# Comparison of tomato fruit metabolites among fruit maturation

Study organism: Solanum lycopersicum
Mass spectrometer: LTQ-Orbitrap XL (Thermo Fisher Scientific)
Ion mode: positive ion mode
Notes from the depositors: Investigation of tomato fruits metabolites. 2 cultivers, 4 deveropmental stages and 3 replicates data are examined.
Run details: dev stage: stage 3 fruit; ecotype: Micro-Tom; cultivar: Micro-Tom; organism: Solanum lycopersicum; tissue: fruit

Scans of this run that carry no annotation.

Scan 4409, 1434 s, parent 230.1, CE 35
229.7; 100.0
193.8; 0.1
212.8; 0.1
182.2; 0.1

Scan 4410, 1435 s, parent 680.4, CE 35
576.2; 100.0
680.1; 99.3
577.1; 25.0
662.1; 4.0

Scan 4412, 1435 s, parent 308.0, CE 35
307.6; 100.0
290.9; 0.3
289.8; 0.3
271.9; 0.1
277.7; 0.1
216.9; 0.1
239.8; 0.1
247.8; 0.1
243.3; 0.1
145.9; 0.1
246.0; 0.1
162.8; 0.1
212.8; 0.1
197.9; 0.1

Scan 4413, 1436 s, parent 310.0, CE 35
309.7; 100.0
291.8; 0.4
292.9; 0.2
268.7; 0.1
263.7; 0.1
193.9; 0.1
252.0; 0.1
273.9; 0.1
289.2; 0.1
130.8; 0.1

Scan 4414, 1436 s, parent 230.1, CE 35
229.7; 100.0
211.8; 0.6
212.8; 0.2
193.8; 0.1

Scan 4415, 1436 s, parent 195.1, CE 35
194.7; 100.0
166.8; 0.1

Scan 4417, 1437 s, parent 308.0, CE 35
307.6; 100.0
289.9; 0.4
290.7; 0.2
271.8; 0.1
281.0; 0.1
248.8; 0.1
292.9; 0.1
181.8; 0.1
178.9; 0.1
243.8; 0.1
133.9; 0.1

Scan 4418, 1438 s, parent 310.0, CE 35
309.7; 100.0
291.8; 0.6

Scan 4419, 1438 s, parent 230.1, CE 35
229.7; 100.0

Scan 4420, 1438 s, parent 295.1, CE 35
258.5; 100.0
276.7; 31.7
240.5; 29.1
162.6; 15.1
114.6; 12.7
144.7; 6.6
216.8; 5.7

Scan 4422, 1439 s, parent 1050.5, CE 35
1050.2; 100.0
594.1; 24.5
432.1; 23.3
595.2; 7.1
1032.4; 6.1
433.1; 5.3
918.2; 4.8
1033.3; 4.6
888.3; 3.9
414.2; 3.3
919.2; 2.5
889.2; 2.1
558.2; 1.6
756.2; 1.6
576.1; 1.3
384.0; 1.2
726.2; 1.1

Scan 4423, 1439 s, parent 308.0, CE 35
307.7; 100.0

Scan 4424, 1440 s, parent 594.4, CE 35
594.1; 100.0
576.1; 2.3
577.2; 0.8

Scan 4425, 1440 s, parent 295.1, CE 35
258.6; 100.0
240.3; 30.3
276.7; 26.5
162.6; 16.8
114.7; 13.3
257.9; 10.5
239.5; 10.5
240.9; 9.1
126.6; 5.1

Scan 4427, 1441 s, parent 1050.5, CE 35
1050.3; 100.0
594.1; 27.4
432.0; 23.6
595.3; 7.7
433.1; 5.9
1033.3; 5.8
1032.3; 5.4
918.2; 4.8
888.2; 3.7
919.3; 2.8
414.1; 2.7
889.3; 1.9
756.3; 1.7
558.2; 1.6
576.2; 1.4

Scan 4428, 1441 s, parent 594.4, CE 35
594.1; 100.0
576.0; 2.1
577.0; 0.8

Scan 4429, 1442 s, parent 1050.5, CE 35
595.1; 100.0
432.1; 67.9
433.1; 64.8
594.2; 51.9
1033.3; 32.0
889.2; 25.8
919.3; 24.3
596.2; 23.5
1034.4; 18.9
415.1; 12.1
434.1; 9.8
414.0; 8.5
920.3; 7.5
757.2; 7.0
890.2; 6.7
727.3; 6.5
888.3; 6.3
559.2; 5.2
577.2; 4.6

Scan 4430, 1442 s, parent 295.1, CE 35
258.6; 100.0
276.7; 33.5
240.5; 32.2
162.7; 14.5
257.8; 14.0
114.6; 13.3
144.6; 7.1
239.7; 5.4

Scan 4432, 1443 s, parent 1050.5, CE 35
1050.3; 100.0
594.1; 24.7
432.1; 22.5
595.1; 9.1
433.1; 6.5
1032.3; 4.7
1033.4; 4.3
918.2; 4.2
888.2; 3.6
414.1; 3.0
919.3; 2.7
889.4; 2.5
558.2; 1.3
576.2; 1.1

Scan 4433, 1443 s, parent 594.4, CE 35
594.2; 100.0
576.1; 1.7
577.3; 0.6

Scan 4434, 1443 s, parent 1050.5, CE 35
595.2; 100.0
432.1; 90.7
594.3; 86.3
433.1; 85.6
1033.3; 39.2
919.3; 27.2
889.3; 26.9
1034.4; 22.1
596.2; 19.5
920.3; 13.6
414.1; 11.2
415.1; 11.0
559.1; 10.6
890.4; 10.5
434.2; 9.0
757.0; 8.8
918.6; 7.5
385.0; 7.4
888.4; 6.7
577.2; 5.7
727.3; 5.4
558.1; 4.6

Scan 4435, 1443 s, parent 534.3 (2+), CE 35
594.1; 100.0
456.5; 18.9
294.7; 13.3
432.0; 11.3
533.9; 5.6
455.8; 5.3
324.6; 4.9
444.1; 4.9
525.1; 4.2

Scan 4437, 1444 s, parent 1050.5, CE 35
1050.2; 100.0
594.2; 25.4
432.1; 21.3
595.2; 6.7
433.2; 5.3
1033.3; 4.3
888.2; 4.2
918.3; 4.2
1032.3; 3.8
919.3; 3.7
414.1; 2.7
889.2; 2.3
558.2; 2.0
756.2; 1.6
576.1; 1.3
726.2; 1.1

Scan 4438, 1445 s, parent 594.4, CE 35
594.1; 100.0
576.1; 1.9
577.1; 0.5

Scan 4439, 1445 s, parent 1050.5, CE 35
595.2; 100.0
433.1; 77.2
432.1; 69.6
594.2; 61.1
1033.3; 32.6
919.1; 29.2
889.3; 21.9
596.2; 18.7
1034.4; 17.8
920.3; 9.2
414.2; 9.1
434.1; 8.5
415.1; 8.3
888.5; 8.1
559.1; 8.0
890.4; 7.4
757.3; 6.7
727.3; 6.6
384.2; 4.9
577.2; 4.9

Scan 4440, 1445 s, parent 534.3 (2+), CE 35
594.1; 100.0
456.4; 22.3
294.6; 13.2
432.1; 11.4
534.3; 8.2
524.7; 5.5
444.0; 5.1

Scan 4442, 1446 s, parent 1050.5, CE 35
1050.3; 100.0
594.2; 25.1
432.1; 21.5
595.2; 6.2
433.1; 5.8
1033.3; 4.9
918.2; 4.6
1032.3; 4.5
888.3; 3.9
414.1; 3.4
919.3; 2.4
889.3; 1.6
384.1; 1.5
558.2; 1.5
756.2; 1.3
726.2; 1.0

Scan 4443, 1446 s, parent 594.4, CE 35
594.2; 100.0
576.2; 2.0
577.2; 0.9

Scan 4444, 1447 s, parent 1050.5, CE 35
595.2; 100.0
433.1; 80.9
432.1; 66.1
594.2; 57.9
1033.3; 31.4
889.3; 27.7
919.3; 25.2
1034.4; 16.8
596.2; 16.7
414.1; 10.5
415.1; 10.4
920.3; 10.1
559.2; 7.1
757.3; 6.8
727.3; 6.5
890.3; 6.5
434.2; 6.2
888.2; 5.8
577.2; 5.2

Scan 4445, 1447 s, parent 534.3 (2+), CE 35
594.1; 100.0
456.4; 20.2
294.7; 14.1
432.0; 12.4
524.8; 7.2
377.9; 4.5
444.0; 4.4
324.6; 4.1
455.8; 4.1
